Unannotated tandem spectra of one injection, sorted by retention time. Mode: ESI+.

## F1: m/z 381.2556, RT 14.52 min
| m/z | rel. int. |
|---|---|
| 379.2476 | 999 |
| 265.2178 | 965 |
| 203.1290 | 629 |
| 379.2841 | 471 |
| 187.1340 | 246 |
| 261.2228 | 196 |
| 229.1965 | 161 |
| 195.1238 | 149 |
| 155.1075 | 129 |
| 363.3126 | 122 |
| 319.2285 | 110 |

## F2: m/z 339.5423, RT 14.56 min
| m/z | rel. int. |
|---|---|
| 275.2022 | 999 |
| 277.2179 | 936 |
| 307.2286 | 779 |
| 325.2757 | 366 |
| 257.1915 | 362 |
| 187.1340 | 320 |
| 155.1076 | 307 |
| 179.1441 | 294 |
| 309.2442 | 284 |
| 337.2395 | 223 |
| 291.2336 | 212 |
| 177.1284 | 207 |
| 151.1127 | 206 |
| 173.1335 | 205 |
| 327.2549 | 205 |
| 201.1620 | 201 |
| 276.2055 | 189 |
| 229.1965 | 184 |
| 151.0763 | 177 |
| 308.2319 | 157 |
| 163.1127 | 154 |
| 247.2071 | 150 |
| 278.2212 | 146 |
| 165.1283 | 142 |
| 159.1178 | 141 |
| 289.2180 | 128 |
| 239.1808 | 116 |
| 305.2129 | 101 |

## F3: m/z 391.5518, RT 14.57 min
| m/z | rel. int. |
|---|---|
| 327.2913 | 999 |
| 263.2385 | 985 |
| 245.2278 | 534 |
| 295.2649 | 351 |
| 359.2635 | 328 |
| 328.2946 | 205 |
| 264.2419 | 182 |
| 327.2372 | 125 |
| 246.2312 | 103 |
| 279.2335 | 84 |
| 360.2669 | 73 |
| 296.2683 | 72 |
| 365.2685 | 63 |
| 201.1497 | 55 |
| 309.2442 | 41 |
| 277.2179 | 41 |
| 199.1704 | 40 |
| 221.2277 | 39 |
| 157.1597 | 34 |
| 179.1441 | 34 |
| 189.1649 | 32 |
| 179.1805 | 30 |
| 175.1492 | 29 |
| 328.2405 | 29 |
| 185.1547 | 28 |
| 171.1389 | 28 |
| 211.1705 | 28 |
| 196.1469 | 27 |

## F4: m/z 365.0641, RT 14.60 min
| m/z | rel. int. |
|---|---|
| 363.2526 | 999 |
| 356.0720 | 524 |
| 282.2161 | 90 |
| 307.2261 | 85 |
| 327.2913 | 77 |
| 299.0635 | 71 |
| 246.2312 | 61 |
| 239.0964 | 60 |
| 178.0358 | 57 |
| 355.0720 | 53 |
| 363.2891 | 53 |
| 277.2179 | 52 |
| 263.2385 | 47 |
| 363.2159 | 42 |
| 357.0759 | 39 |
| 245.2277 | 38 |
| 176.9699 | 35 |

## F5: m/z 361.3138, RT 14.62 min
| m/z | rel. int. |
|---|---|
| 281.2127 | 999 |
| 313.2391 | 359 |
| 277.2177 | 301 |
| 293.2493 | 198 |
| 249.1864 | 173 |
| 282.2163 | 157 |
| 306.0927 | 155 |
| 327.2914 | 137 |
| 325.2761 | 133 |
| 359.2213 | 127 |

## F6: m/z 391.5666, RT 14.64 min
| m/z | rel. int. |
|---|---|
| 263.2385 | 999 |
| 327.2914 | 701 |
| 245.2278 | 490 |
| 295.2650 | 434 |
| 264.2419 | 192 |
| 285.2442 | 150 |
| 328.2946 | 140 |
| 359.2635 | 131 |
| 341.2708 | 106 |
| 309.2443 | 100 |
| 388.3083 | 98 |
| 246.2312 | 93 |
| 296.2683 | 85 |
| 327.2372 | 67 |
| 201.1497 | 48 |
| 310.2476 | 41 |
| 277.2179 | 39 |
| 279.2336 | 37 |
| 221.2277 | 33 |
| 199.1704 | 32 |
| 308.2320 | 31 |
| 326.2427 | 30 |
| 360.2669 | 29 |
| 189.1649 | 27 |
| 185.1547 | 25 |
| 225.1863 | 25 |
| 211.1705 | 24 |
| 171.1390 | 23 |

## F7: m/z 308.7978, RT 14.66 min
| m/z | rel. int. |
|---|---|
| 307.2262 | 999 |
| 277.2179 | 505 |
| 263.2386 | 255 |
| 179.1441 | 144 |
| 278.2212 | 94 |
| 264.2419 | 88 |
| 259.2072 | 86 |
| 241.1965 | 74 |
| 151.1127 | 59 |
| 161.1334 | 56 |
| 295.2649 | 54 |
| 175.1492 | 50 |
| 193.1598 | 49 |
| 231.2121 | 47 |
| 185.1336 | 42 |
| 217.1964 | 38 |
| 149.1334 | 36 |
| 165.1284 | 33 |
| 203.1290 | 31 |
| 173.1335 | 30 |
| 189.1285 | 30 |
| 171.1178 | 29 |
| 163.1491 | 29 |
| 163.1127 | 25 |
| 207.1392 | 24 |
| 199.1493 | 23 |
| 221.1549 | 22 |
| 153.0919 | 21 |

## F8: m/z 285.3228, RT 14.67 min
| m/z | rel. int. |
|---|---|
| 217.1964 | 999 |
| 263.2385 | 563 |
| 235.2070 | 393 |
| 271.2284 | 247 |
| 161.1334 | 231 |
| 253.2177 | 206 |
| 179.1441 | 202 |
| 175.1492 | 187 |
| 207.2120 | 168 |
| 218.1997 | 162 |
| 165.1284 | 128 |
| 151.1490 | 89 |
| 259.2072 | 82 |
| 189.1649 | 72 |
| 151.1127 | 71 |
| 149.1334 | 71 |
| 241.1965 | 71 |
| 153.1283 | 69 |
| 193.1962 | 69 |
| 215.1807 | 61 |
| 236.2104 | 60 |
| 225.2226 | 57 |
| 272.2318 | 52 |
| 277.2180 | 45 |
| 193.1599 | 39 |
| 173.1335 | 39 |
| 162.1368 | 39 |
| 233.1914 | 38 |

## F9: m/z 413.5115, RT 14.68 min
| m/z | rel. int. |
|---|---|
| 349.2733 | 999 |
| 277.2179 | 241 |
| 350.2766 | 198 |
| 217.1964 | 175 |
| 367.2864 | 161 |
| 271.2284 | 148 |
| 179.1441 | 112 |
| 335.2237 | 104 |
| 295.2648 | 102 |
| 411.2740 | 96 |
| 207.1381 | 95 |
| 319.2626 | 92 |
| 218.1997 | 90 |
| 161.1334 | 84 |
| 321.2808 | 80 |
| 367.2498 | 60 |
| 365.2703 | 58 |
| 151.1126 | 55 |
| 335.2605 | 48 |
| 175.1492 | 46 |
| 399.3128 | 45 |
| 331.2653 | 43 |
| 333.2445 | 42 |
| 317.2495 | 41 |
| 189.1649 | 40 |

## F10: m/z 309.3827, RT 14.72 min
| m/z | rel. int. |
|---|---|
| 277.2180 | 999 |
| 278.2213 | 197 |
| 241.1965 | 155 |
| 203.1291 | 107 |
| 259.2072 | 107 |
| 307.2263 | 72 |
| 207.1392 | 52 |
| 185.1183 | 51 |
| 221.1550 | 49 |
| 185.1336 | 48 |
| 217.1964 | 46 |
| 231.2121 | 45 |
| 199.1494 | 35 |
| 173.1335 | 35 |
| 171.1179 | 35 |
| 235.1707 | 34 |
| 242.2000 | 33 |
| 149.1334 | 30 |
| 189.1286 | 30 |
| 161.1335 | 29 |
| 163.1491 | 29 |
| 175.1492 | 28 |
| 231.1758 | 28 |
| 153.0919 | 27 |
| 260.2106 | 23 |

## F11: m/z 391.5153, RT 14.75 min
| m/z | rel. int. |
|---|---|
| 263.2385 | 999 |
| 295.2649 | 511 |
| 245.2278 | 496 |
| 327.2913 | 490 |
| 309.2442 | 238 |
| 264.2419 | 194 |
| 359.2635 | 122 |
| 296.2683 | 104 |
| 328.2946 | 101 |
| 277.2179 | 99 |
| 246.2312 | 97 |
| 310.2476 | 44 |
| 327.2372 | 42 |
| 331.2262 | 40 |
| 199.1704 | 38 |
| 221.2277 | 32 |
| 201.1497 | 32 |
| 360.2669 | 30 |
| 175.1492 | 28 |
| 189.1649 | 27 |
| 211.1705 | 26 |
| 179.1441 | 26 |
| 185.1547 | 25 |
| 279.2335 | 24 |
| 179.1805 | 24 |
| 225.1862 | 23 |
| 213.1862 | 23 |
| 171.1389 | 23 |

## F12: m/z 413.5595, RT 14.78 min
| m/z | rel. int. |
|---|---|
| 263.2385 | 999 |
| 349.2732 | 567 |
| 357.0688 | 356 |
| 264.2419 | 231 |
| 367.2863 | 118 |
| 350.2766 | 107 |
| 355.0720 | 91 |
| 356.0715 | 83 |
| 357.0745 | 69 |
| 321.2807 | 64 |
| 299.0635 | 49 |
| 335.2603 | 43 |
| 365.2707 | 43 |
| 281.0528 | 42 |
| 399.3127 | 32 |
| 379.2476 | 31 |
| 207.1382 | 30 |
| 411.2736 | 30 |
| 267.0006 | 30 |
| 306.0942 | 26 |
| 333.2441 | 25 |
| 399.2761 | 25 |

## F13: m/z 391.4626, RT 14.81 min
| m/z | rel. int. |
|---|---|
| 379.2479 | 999 |
| 263.2385 | 834 |
| 309.2443 | 684 |
| 245.2278 | 522 |
| 295.2650 | 401 |
| 327.2913 | 395 |
| 341.2707 | 264 |
| 277.2179 | 229 |
| 264.2419 | 170 |
| 389.2685 | 142 |
| 379.2410 | 139 |
| 377.3284 | 125 |
| 388.3082 | 123 |
| 310.2476 | 117 |
| 283.2285 | 116 |
| 349.2370 | 111 |
| 325.2393 | 107 |
| 373.2970 | 101 |
| 342.2739 | 94 |
| 383.2816 | 93 |
| 246.2311 | 93 |
| 269.2491 | 92 |
| 363.2527 | 91 |
| 331.2262 | 91 |
| 193.1598 | 89 |
| 328.2946 | 86 |
| 201.1497 | 84 |
| 389.2321 | 83 |

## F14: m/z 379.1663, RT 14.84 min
| m/z | rel. int. |
|---|---|
| 356.0716 | 999 |
| 357.0689 | 270 |
| 377.2684 | 177 |
| 277.2179 | 118 |
| 178.0359 | 99 |
| 355.0721 | 98 |
| 309.2442 | 75 |
| 195.1239 | 74 |
| 179.1441 | 40 |
| 193.1599 | 34 |
| 267.0006 | 33 |
| 377.2318 | 28 |
| 221.0856 | 27 |
| 278.2211 | 27 |
| 176.9698 | 27 |
| 379.1668 | 26 |
| 363.3129 | 26 |
| 281.0529 | 24 |

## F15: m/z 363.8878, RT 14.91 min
| m/z | rel. int. |
|---|---|
| 357.0687 | 999 |
| 333.2418 | 313 |
| 356.0716 | 230 |
| 183.1361 | 218 |
| 355.0719 | 184 |
| 182.1283 | 120 |
| 362.2762 | 93 |
| 267.0007 | 80 |
| 358.0687 | 78 |
| 280.2368 | 72 |
| 362.3075 | 69 |
| 239.0964 | 68 |

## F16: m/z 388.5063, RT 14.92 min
| m/z | rel. int. |
|---|---|
| 365.2685 | 999 |
| 365.2623 | 171 |
| 325.2392 | 160 |
| 364.2561 | 126 |
| 339.2549 | 103 |
| 307.2285 | 87 |
| 309.2442 | 48 |
| 357.0688 | 47 |
| 326.2426 | 31 |
| 323.2599 | 28 |
| 340.2583 | 25 |
| 289.2178 | 22 |

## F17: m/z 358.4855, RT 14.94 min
| m/z | rel. int. |
|---|---|
| 279.2335 | 999 |
| 201.1497 | 976 |
| 311.2599 | 738 |
| 277.2178 | 343 |
| 169.1233 | 281 |
| 309.2442 | 260 |
| 215.1655 | 214 |
| 340.2866 | 158 |
| 280.2368 | 153 |
| 312.2632 | 112 |
| 261.2228 | 109 |
| 231.1604 | 102 |
| 229.1812 | 84 |
| 202.1530 | 82 |
| 278.2212 | 62 |
| 193.1598 | 58 |
| 310.2476 | 54 |
| 343.2863 | 53 |
| 356.2873 | 44 |
| 243.2122 | 43 |
| 183.1390 | 38 |
| 165.1284 | 35 |
| 291.2336 | 34 |
| 341.2900 | 33 |
| 187.1340 | 32 |
| 151.1127 | 32 |
| 293.2493 | 31 |
| 203.1290 | 26 |

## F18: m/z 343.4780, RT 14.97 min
| m/z | rel. int. |
|---|---|
| 279.2336 | 999 |
| 201.1497 | 762 |
| 169.1234 | 415 |
| 280.2369 | 199 |
| 261.2229 | 198 |
| 311.2600 | 114 |
| 202.1531 | 91 |
| 243.2122 | 78 |
| 170.1267 | 65 |
| 183.1361 | 38 |
| 262.2262 | 36 |
| 153.1283 | 33 |
| 233.2278 | 30 |
| 231.1605 | 28 |
| 217.1448 | 28 |
| 159.1389 | 25 |
| 313.2758 | 24 |
| 312.2633 | 23 |
| 195.1755 | 20 |
| 187.1340 | 20 |

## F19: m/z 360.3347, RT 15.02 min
| m/z | rel. int. |
|---|---|
| 279.2335 | 999 |
| 311.2599 | 974 |
| 187.1340 | 957 |
| 201.1497 | 229 |
| 312.2632 | 209 |
| 280.2369 | 200 |
| 155.1076 | 160 |
| 355.0721 | 147 |
| 203.1290 | 139 |
| 188.1373 | 108 |
| 261.2228 | 105 |
| 356.0716 | 81 |
| 277.2178 | 68 |
| 169.1233 | 62 |
| 343.2863 | 61 |
| 309.2442 | 60 |
| 293.2492 | 48 |
| 306.0927 | 44 |
| 185.1183 | 43 |
| 243.2122 | 43 |
| 183.1391 | 39 |
| 239.0964 | 34 |
| 173.1546 | 32 |
| 202.1530 | 29 |
| 179.1441 | 24 |
| 313.2670 | 22 |
| 217.1447 | 21 |
| 357.0755 | 21 |

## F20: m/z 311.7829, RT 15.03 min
| m/z | rel. int. |
|---|---|
| 279.2335 | 999 |
| 261.2228 | 491 |
| 183.1390 | 365 |
| 243.2122 | 346 |
| 280.2368 | 225 |
| 233.2277 | 137 |
| 173.1335 | 133 |
| 293.2491 | 129 |
| 277.2178 | 118 |
| 161.1334 | 112 |
| 262.2262 | 103 |
| 219.2120 | 97 |
| 278.2212 | 92 |
| 153.0919 | 92 |
| 179.1441 | 87 |
| 159.1178 | 82 |
| 195.1755 | 82 |
| 201.1497 | 77 |
| 153.1283 | 76 |
| 149.1333 | 76 |
| 193.1599 | 76 |
| 203.1289 | 75 |
| 155.1076 | 74 |
| 187.1492 | 74 |
| 177.1648 | 73 |
| 175.1492 | 73 |
| 251.2383 | 70 |
| 245.2278 | 70 |

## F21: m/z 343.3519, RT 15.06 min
| m/z | rel. int. |
|---|---|
| 279.2337 | 999 |
| 341.2683 | 933 |
| 280.2370 | 209 |
| 311.2600 | 199 |
| 187.1340 | 191 |
| 261.2229 | 167 |
| 203.1291 | 102 |
| 243.2122 | 79 |
| 155.1076 | 56 |
| 185.1183 | 50 |
| 312.2634 | 42 |
| 293.2494 | 40 |
| 262.2262 | 29 |
| 233.2278 | 25 |
| 188.1374 | 24 |
| 183.1391 | 20 |

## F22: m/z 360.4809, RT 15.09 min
| m/z | rel. int. |
|---|---|
| 311.2599 | 999 |
| 279.2335 | 936 |
| 187.1340 | 359 |
| 203.1290 | 240 |
| 312.2633 | 211 |
| 280.2369 | 201 |
| 261.2228 | 83 |
| 195.1239 | 72 |
| 293.2493 | 61 |
| 155.1076 | 59 |
| 243.2121 | 49 |
| 185.1183 | 47 |
| 343.2863 | 47 |
| 188.1373 | 32 |
| 204.1323 | 25 |
| 313.2669 | 21 |
| 344.2896 | 21 |

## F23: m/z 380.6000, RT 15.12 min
| m/z | rel. int. |
|---|---|
| 363.3126 | 999 |
| 195.1239 | 335 |
| 364.3159 | 228 |
| 355.0720 | 96 |
| 257.2490 | 86 |
| 177.1132 | 85 |
| 279.2335 | 67 |
| 356.0753 | 40 |
| 196.1272 | 28 |
| 319.2650 | 26 |

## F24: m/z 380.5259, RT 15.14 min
| m/z | rel. int. |
|---|---|
| 363.3127 | 999 |
| 195.1239 | 323 |
| 364.3160 | 235 |
| 365.2683 | 156 |
| 177.1132 | 104 |
| 343.2864 | 103 |
| 257.2491 | 94 |
| 337.3162 | 77 |
| 319.2651 | 52 |
| 196.1272 | 32 |
| 344.2899 | 26 |
| 319.2862 | 22 |
| 355.0721 | 21 |
| 377.3283 | 20 |

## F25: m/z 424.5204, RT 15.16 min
| m/z | rel. int. |
|---|---|
| 407.3390 | 999 |
| 365.2684 | 555 |
| 363.3126 | 414 |
| 408.3423 | 255 |
| 239.1503 | 185 |
| 422.2982 | 123 |
| 195.1238 | 119 |
| 257.2490 | 105 |
| 177.1132 | 97 |
| 343.2865 | 73 |
| 344.2896 | 62 |
| 379.2479 | 51 |
| 301.2754 | 50 |
| 355.0721 | 30 |
| 320.2896 | 27 |
| 409.2946 | 25 |
| 409.3454 | 22 |
| 221.1396 | 22 |
| 240.1537 | 21 |
| 366.2719 | 21 |

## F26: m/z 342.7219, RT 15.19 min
| m/z | rel. int. |
|---|---|
| 279.2335 | 999 |
| 261.2228 | 581 |
| 233.2277 | 570 |
| 189.1133 | 494 |
| 243.2122 | 457 |
| 311.2599 | 346 |
| 157.1596 | 308 |
| 171.1026 | 238 |
| 280.2369 | 185 |
| 262.2262 | 105 |
| 234.2311 | 100 |
| 244.2155 | 90 |
| 293.2493 | 82 |
| 179.1441 | 78 |
| 312.2632 | 67 |
| 173.1335 | 54 |
| 190.1166 | 48 |
| 187.1492 | 48 |
| 149.1334 | 45 |
| 151.1490 | 38 |
| 209.1548 | 38 |
| 177.1648 | 38 |
| 161.1334 | 38 |
| 175.1492 | 37 |
| 163.1491 | 37 |
| 307.2286 | 34 |
| 157.0869 | 32 |
| 191.1442 | 31 |

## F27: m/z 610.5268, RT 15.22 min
| m/z | rel. int. |
|---|---|
| 355.0720 | 999 |
| 356.0713 | 239 |
| 357.0688 | 137 |
| 371.1035 | 105 |
| 305.0948 | 95 |
| 356.0766 | 80 |
| 204.0633 | 65 |
| 333.2422 | 52 |
| 366.2720 | 50 |
| 299.0636 | 45 |
| 239.0965 | 33 |
| 306.0935 | 31 |
| 422.2962 | 28 |
| 372.1027 | 23 |
| 360.3129 | 22 |
| 373.0828 | 21 |

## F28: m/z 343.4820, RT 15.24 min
| m/z | rel. int. |
|---|---|
| 279.2335 | 999 |
| 189.1133 | 803 |
| 306.0925 | 776 |
| 233.2278 | 665 |
| 261.2228 | 617 |
| 157.1596 | 560 |
| 204.0630 | 480 |
| 243.2122 | 457 |
| 239.0964 | 441 |
| 275.2022 | 377 |
| 171.1026 | 375 |
| 311.2599 | 369 |
| 312.2633 | 332 |
| 341.2682 | 259 |
| 267.0007 | 255 |
| 297.2441 | 253 |
| 280.2369 | 212 |
| 245.2278 | 209 |
| 173.1335 | 206 |
| 179.1441 | 171 |
| 161.1334 | 167 |
| 262.2263 | 126 |
| 244.2155 | 125 |
| 159.1178 | 123 |
| 327.2912 | 121 |
| 175.1491 | 120 |
| 263.2385 | 117 |
| 257.1914 | 117 |

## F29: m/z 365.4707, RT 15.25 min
| m/z | rel. int. |
|---|---|
| 363.2526 | 999 |
| 189.1132 | 417 |
| 261.2228 | 398 |
| 264.2419 | 315 |
| 157.1596 | 309 |
| 186.1499 | 282 |
| 328.2946 | 257 |
| 246.2310 | 252 |
| 275.2021 | 232 |
| 184.1440 | 205 |
| 171.1026 | 195 |
| 296.2682 | 169 |
| 239.0964 | 164 |
| 176.9698 | 159 |
| 183.1362 | 153 |

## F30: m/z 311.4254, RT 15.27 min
| m/z | rel. int. |
|---|---|
| 279.2335 | 999 |
| 261.2228 | 397 |
| 243.2121 | 269 |
| 183.1390 | 182 |
| 280.2368 | 181 |
| 233.2277 | 144 |
| 153.1283 | 101 |
| 219.2120 | 97 |
| 231.2121 | 94 |
| 173.1335 | 91 |
| 262.2262 | 70 |
| 251.2384 | 67 |
| 161.1334 | 63 |
| 244.2155 | 59 |
| 159.1178 | 55 |
| 149.1334 | 54 |
| 167.1076 | 51 |
| 181.1234 | 50 |
| 187.1492 | 48 |
| 149.0970 | 44 |
| 177.1284 | 43 |
| 163.1491 | 41 |
| 175.1492 | 40 |
| 163.1127 | 37 |
| 153.0919 | 37 |
| 179.1441 | 37 |
| 195.1391 | 35 |
| 165.1284 | 35 |

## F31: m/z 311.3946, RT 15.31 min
| m/z | rel. int. |
|---|---|
| 279.2335 | 999 |
| 261.2228 | 365 |
| 243.2122 | 275 |
| 280.2369 | 198 |
| 233.2278 | 130 |
| 153.1283 | 105 |
| 219.2120 | 94 |
| 173.1335 | 81 |
| 262.2262 | 67 |
| 187.1492 | 55 |
| 244.2156 | 54 |
| 167.1077 | 46 |
| 149.1334 | 45 |
| 231.2121 | 45 |
| 177.1284 | 41 |
| 161.1334 | 41 |
| 159.1178 | 41 |
| 149.0970 | 41 |
| 163.1491 | 39 |
| 251.2384 | 38 |
| 181.1234 | 37 |
| 165.1284 | 35 |
| 153.0919 | 34 |
| 163.1127 | 33 |
| 177.1648 | 33 |
| 195.1391 | 32 |
| 179.1441 | 31 |
| 175.1492 | 31 |

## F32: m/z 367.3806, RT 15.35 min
| m/z | rel. int. |
|---|---|
| 355.0720 | 999 |
| 356.0717 | 287 |
| 357.0713 | 39 |
| 178.0360 | 34 |
| 365.2683 | 29 |

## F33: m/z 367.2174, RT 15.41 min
| m/z | rel. int. |
|---|---|
| 355.0720 | 999 |
| 365.2683 | 608 |
| 365.1875 | 486 |
| 267.0007 | 479 |
| 358.0683 | 348 |
| 356.0715 | 300 |
| 339.0403 | 197 |
| 357.0691 | 191 |
| 221.0857 | 180 |
| 281.0529 | 171 |
| 186.0518 | 139 |
| 176.9698 | 117 |
| 239.0965 | 111 |
| 263.2385 | 98 |
| 319.2651 | 95 |

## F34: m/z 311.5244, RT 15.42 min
| m/z | rel. int. |
|---|---|
| 233.2277 | 999 |
| 243.2122 | 454 |
| 261.2228 | 419 |
| 279.2335 | 300 |
| 234.2311 | 170 |
| 149.1334 | 143 |
| 244.2155 | 117 |
| 161.1334 | 108 |
| 167.1440 | 100 |
| 151.1490 | 95 |
| 175.1492 | 89 |
| 173.1335 | 86 |
| 163.1491 | 85 |
| 177.1648 | 83 |
| 159.1178 | 71 |
| 262.2262 | 69 |
| 179.1441 | 68 |
| 187.1492 | 66 |
| 280.2368 | 62 |
| 189.1649 | 62 |
| 217.1964 | 55 |
| 273.2592 | 49 |
| 165.1284 | 45 |
| 201.1650 | 40 |
| 167.1077 | 39 |
| 165.1647 | 38 |
| 163.1127 | 34 |
| 177.1284 | 32 |

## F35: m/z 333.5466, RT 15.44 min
| m/z | rel. int. |
|---|---|
| 243.2122 | 999 |
| 233.2278 | 403 |
| 255.2333 | 174 |
| 261.2228 | 168 |
| 279.2335 | 138 |
| 151.1490 | 127 |
| 280.2369 | 125 |
| 175.1491 | 110 |
| 159.1178 | 109 |
| 303.2338 | 94 |
| 167.1229 | 83 |
| 311.2578 | 80 |
| 262.2263 | 71 |

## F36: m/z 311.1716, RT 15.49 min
| m/z | rel. int. |
|---|---|
| 267.0007 | 999 |
| 233.2278 | 529 |
| 279.2334 | 515 |
| 281.0529 | 477 |
| 261.2229 | 338 |
| 243.2122 | 298 |
| 268.0002 | 280 |
| 221.0858 | 252 |
| 239.0964 | 248 |
| 186.0517 | 230 |
| 250.9695 | 228 |
| 176.9698 | 200 |
| 248.9899 | 195 |
| 161.1333 | 180 |

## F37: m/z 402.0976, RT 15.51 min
| m/z | rel. int. |
|---|---|
| 339.2549 | 999 |
| 353.2706 | 484 |
| 321.2443 | 473 |
| 351.2914 | 301 |
| 319.2650 | 217 |
| 333.2807 | 212 |
| 340.2583 | 179 |
| 303.2336 | 143 |
| 323.2599 | 121 |
| 322.2476 | 110 |
| 354.2741 | 107 |
| 358.0723 | 104 |
| 352.2945 | 74 |
| 201.1497 | 67 |
| 369.3021 | 64 |
| 291.2337 | 58 |
| 320.2685 | 55 |
| 334.2840 | 55 |
| 176.9698 | 53 |
| 383.3176 | 52 |
| 400.3138 | 45 |

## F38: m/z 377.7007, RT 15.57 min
| m/z | rel. int. |
|---|---|
| 356.0717 | 999 |
| 371.1034 | 199 |
| 355.0721 | 131 |
| 267.0007 | 65 |
| 178.0357 | 55 |
| 357.0747 | 54 |
| 358.0724 | 40 |
| 281.0528 | 35 |
| 299.0636 | 33 |
| 179.0924 | 28 |
| 339.0407 | 24 |

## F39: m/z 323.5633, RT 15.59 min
| m/z | rel. int. |
|---|---|
| 161.1335 | 999 |
| 291.2337 | 962 |
| 241.1965 | 897 |
| 173.1335 | 799 |
| 175.1492 | 634 |
| 259.2072 | 603 |
| 171.1178 | 582 |
| 185.1336 | 581 |
| 217.1964 | 559 |
| 159.1177 | 512 |

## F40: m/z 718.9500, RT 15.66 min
| m/z | rel. int. |
|---|---|
| 528.5016 | 999 |
| 356.0716 | 489 |
| 613.1847 | 426 |
| 529.5050 | 356 |
| 355.0720 | 165 |
| 299.0635 | 158 |
| 614.1824 | 125 |
| 176.1682 | 95 |
| 611.1912 | 84 |
| 373.1003 | 81 |
| 267.0007 | 79 |
| 612.1906 | 75 |
| 178.0358 | 68 |
| 239.0964 | 68 |
| 530.5085 | 67 |
| 510.4910 | 59 |
| 221.0857 | 52 |
| 700.5397 | 50 |
| 264.2515 | 46 |
| 358.0726 | 44 |
| 281.0528 | 40 |
| 339.0405 | 31 |
| 528.5228 | 29 |
| 528.4804 | 27 |
| 701.5427 | 25 |
| 299.0593 | 25 |
| 400.9872 | 23 |

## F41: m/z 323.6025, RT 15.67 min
| m/z | rel. int. |
|---|---|
| 299.0635 | 999 |
| 175.1492 | 371 |
| 161.1334 | 354 |
| 267.0006 | 353 |
| 291.2336 | 258 |
| 176.9698 | 257 |
| 281.0527 | 256 |
| 293.2491 | 250 |
| 259.2073 | 197 |

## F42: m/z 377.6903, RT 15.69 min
| m/z | rel. int. |
|---|---|
| 188.6346 | 999 |
| 179.0924 | 958 |
| 323.2594 | 873 |

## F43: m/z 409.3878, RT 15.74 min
| m/z | rel. int. |
|---|---|
| 372.1030 | 999 |
| 355.0721 | 772 |
| 357.0710 | 746 |
| 358.0682 | 541 |
| 357.0757 | 537 |
| 267.0007 | 341 |
| 281.0528 | 289 |
| 407.2790 | 261 |
| 239.0964 | 213 |
| 356.0713 | 187 |
| 221.0857 | 185 |
| 339.0407 | 131 |
| 407.3152 | 107 |
| 186.0516 | 92 |
| 341.0560 | 88 |
| 326.9675 | 77 |
| 369.3021 | 77 |
| 356.0763 | 76 |
| 400.9872 | 71 |
| 176.9698 | 66 |
| 248.9901 | 64 |
| 191.0022 | 63 |

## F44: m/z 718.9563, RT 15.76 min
| m/z | rel. int. |
|---|---|
| 528.5013 | 999 |
| 612.1910 | 338 |
| 529.5049 | 333 |
| 409.2949 | 331 |
| 355.0720 | 99 |
| 613.1919 | 90 |
| 176.1682 | 90 |
| 510.4908 | 70 |
| 700.5399 | 58 |
| 530.5079 | 57 |
| 411.2562 | 54 |
| 267.0007 | 54 |
| 239.0964 | 38 |
| 306.0952 | 38 |
| 264.2515 | 35 |
| 528.5225 | 31 |
| 176.9698 | 30 |
| 281.0529 | 30 |
| 204.0647 | 29 |

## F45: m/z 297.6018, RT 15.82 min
| m/z | rel. int. |
|---|---|
| 247.2435 | 999 |
| 267.0007 | 834 |
| 281.0528 | 647 |
| 265.2541 | 606 |
| 149.1334 | 456 |
| 163.1491 | 360 |
| 177.1648 | 334 |
| 221.0857 | 325 |
| 239.0963 | 298 |
| 248.2468 | 223 |
| 268.0003 | 207 |
| 191.1806 | 170 |
| 266.2573 | 160 |
| 149.1744 | 160 |
| 165.1648 | 150 |
| 176.9697 | 142 |

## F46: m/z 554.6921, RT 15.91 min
| m/z | rel. int. |
|---|---|
| 355.0720 | 999 |
| 371.1034 | 914 |
| 372.1025 | 231 |
| 373.1001 | 150 |
| 372.1085 | 82 |
| 356.0714 | 60 |
| 223.0650 | 50 |
| 299.0635 | 35 |
| 358.0684 | 32 |
| 357.0685 | 29 |
| 374.0991 | 25 |
| 297.0842 | 21 |

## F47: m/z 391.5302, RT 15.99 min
| m/z | rel. int. |
|---|---|
| 149.0242 | 999 |
| 167.0349 | 746 |
| 357.0688 | 73 |
| 168.0383 | 60 |
| 150.0276 | 54 |
| 279.1607 | 47 |
| 377.3283 | 43 |
| 355.0721 | 33 |
| 358.0687 | 30 |

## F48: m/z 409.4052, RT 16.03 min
| m/z | rel. int. |
|---|---|
| 207.1363 | 999 |
| 407.2790 | 606 |
| 407.3152 | 348 |
| 171.0063 | 276 |
| 302.1463 | 254 |
| 379.2865 | 247 |
| 176.9698 | 207 |
| 407.2962 | 196 |

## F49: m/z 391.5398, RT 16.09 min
| m/z | rel. int. |
|---|---|
| 149.0242 | 999 |
| 167.0349 | 725 |
| 357.0688 | 326 |
| 239.0964 | 105 |
| 355.0720 | 102 |
| 358.0686 | 66 |
| 373.0827 | 61 |
| 306.0959 | 58 |
| 150.0276 | 56 |
| 267.0006 | 49 |
| 168.0382 | 46 |
| 356.0712 | 37 |
| 204.0650 | 34 |
| 279.1608 | 29 |
| 281.0529 | 22 |

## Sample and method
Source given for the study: environmental samples
Study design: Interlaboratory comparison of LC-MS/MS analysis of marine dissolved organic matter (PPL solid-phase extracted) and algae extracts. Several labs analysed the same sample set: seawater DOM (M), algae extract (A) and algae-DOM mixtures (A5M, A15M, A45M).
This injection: extract: PPL solid-phase extraction; material: algae extract 45% in marine DOM; method: laboratory 23
Dataset: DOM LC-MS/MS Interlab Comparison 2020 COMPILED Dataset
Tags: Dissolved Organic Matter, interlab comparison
